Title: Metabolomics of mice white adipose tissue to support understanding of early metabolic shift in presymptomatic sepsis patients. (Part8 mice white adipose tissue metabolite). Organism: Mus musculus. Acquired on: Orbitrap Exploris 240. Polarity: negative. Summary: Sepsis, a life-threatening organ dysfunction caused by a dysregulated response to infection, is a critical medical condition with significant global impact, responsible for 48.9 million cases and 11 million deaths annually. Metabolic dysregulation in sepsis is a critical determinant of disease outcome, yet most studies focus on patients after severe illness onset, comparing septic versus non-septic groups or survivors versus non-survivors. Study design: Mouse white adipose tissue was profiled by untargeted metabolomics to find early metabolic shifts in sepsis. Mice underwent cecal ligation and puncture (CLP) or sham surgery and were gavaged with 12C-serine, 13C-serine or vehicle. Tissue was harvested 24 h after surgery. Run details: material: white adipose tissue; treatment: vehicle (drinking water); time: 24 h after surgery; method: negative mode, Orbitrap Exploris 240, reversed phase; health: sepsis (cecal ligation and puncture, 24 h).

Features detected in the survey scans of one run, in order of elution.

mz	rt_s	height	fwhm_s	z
541.824	586	4.3e4	18	-
314.848	586	3.3e4	15	-
330.827	586	3.3e4	12	-
131.944	586	3.1e4	5	-
358.841	586	5.8e4	15	-
414.851	586	5.1e4	26	-
515.823	586	4.3e4	36	-
248.922	586	3.4e4	20	-
407.879	586	3.4e4	31	-
538.826	586	3.4e4	22	-
171.947	586	3.1e4	6	-
530.792	587	3.8e4	23	-
309.174	587	3.2e4	13	-
507.876	587	3.2e4	7	-
102.934	588	8.3e4	5	-
118.993	588	4.4e4	108	-
186.934	588	4.0e4	17	-
766.695	588	3.6e4	16	-
223.951	588	3.4e4	14	-
756.741	588	4.2e4	7	-
488.779	588	3.9e4	12	-
251.938	589	3.6e4	11	-
320.834	589	3.5e4	10	-
365.884	589	3.4e4	32	-
483.792	589	3.3e4	14	-
418.846	589	3.1e4	6	-
179.903	589	3.1e4	18	-
126.874	590	4.4e4	96	-
748.724	590	4.0e4	21	-
174.951	590	3.8e4	36	-
344.864	590	3.7e4	9	-
182.902	590	3.5e4	56	-
302.874	590	3.3e4	8	-
219.950	591	9.8e4	8	-
348.839	591	4.0e4	8	-
539.825	591	3.9e4	28	-
624.707	591	3.6e4	62	-
102.934	591	7.8e4	7	-
263.866	591	4.1e4	7	-
330.899	591	3.5e4	24	-
544.818	592	4.7e4	95	-
398.887	592	4.3e4	16	-
579.812	592	3.7e4	11	-
223.901	593	1.1e5	5	-
105.017	593	3.2e4	9	-
257.920	593	6.0e4	9	-
209.919	593	4.7e4	15	-
274.960	593	3.6e4	18	-
481.793	593	3.6e4	3	-
616.768	593	3.5e4	8	-
141.936	593	3.2e4	26	-
573.789	594	4.9e4	72	-
305.870	594	3.2e4	30	-
219.951	595	9.5e4	7	-
233.890	595	4.3e4	14	-
180.919	595	3.4e4	5	-
306.859	595	3.5e4	9	-
306.908	595	3.4e4	37	-
162.934	595	3.1e4	7	-
133.907	596	1.8e5	110	-
223.901	596	1.1e5	7	-
183.856	596	5.6e4	22	-
184.856	596	5.1e4	36	-
127.942	596	5.0e4	26	-
201.866	596	4.8e4	9	-
241.914	596	4.6e4	5	-
327.906	596	4.0e4	31	-
679.705	596	3.8e4	20	-
507.876	596	3.7e4	3	-
271.874	596	3.3e4	18	-
630.764	596	3.1e4	8	-
212.921	597	5.1e4	20	-
515.823	597	3.8e4	7	-
132.923	597	3.4e4	18	-
114.949	597	3.2e4	5	-
165.894	597	3.1e4	6	-
276.896	597	3.8e4	16	-
790.694	597	3.4e4	10	-
131.944	597	3.1e4	4	-
199.887	599	5.7e4	79	-
619.016	599	5.1e4	3	-
147.942	599	3.6e4	22	-
83.931	599	3.6e4	10	-
678.797	599	3.5e4	36	-
178.904	599	4.2e4	52	-
587.979	599	3.3e4	3	-
218.868	601	3.1e4	6	-
102.934	601	7.4e4	7	-
318.798	601	5.0e4	187	-
159.887	601	4.5e4	27	-
407.879	601	4.0e4	95	-
293.179	601	3.7e4	28	-
407.187	602	1.4e5	7	-
485.130	602	5.7e4	6	-
155.897	602	4.6e4	11	-
621.105	602	3.9e4	7	-
314.848	602	3.5e4	8	-
406.862	602	3.2e4	30	-
297.925	603	5.4e4	18	-
553.118	603	4.6e4	6	-
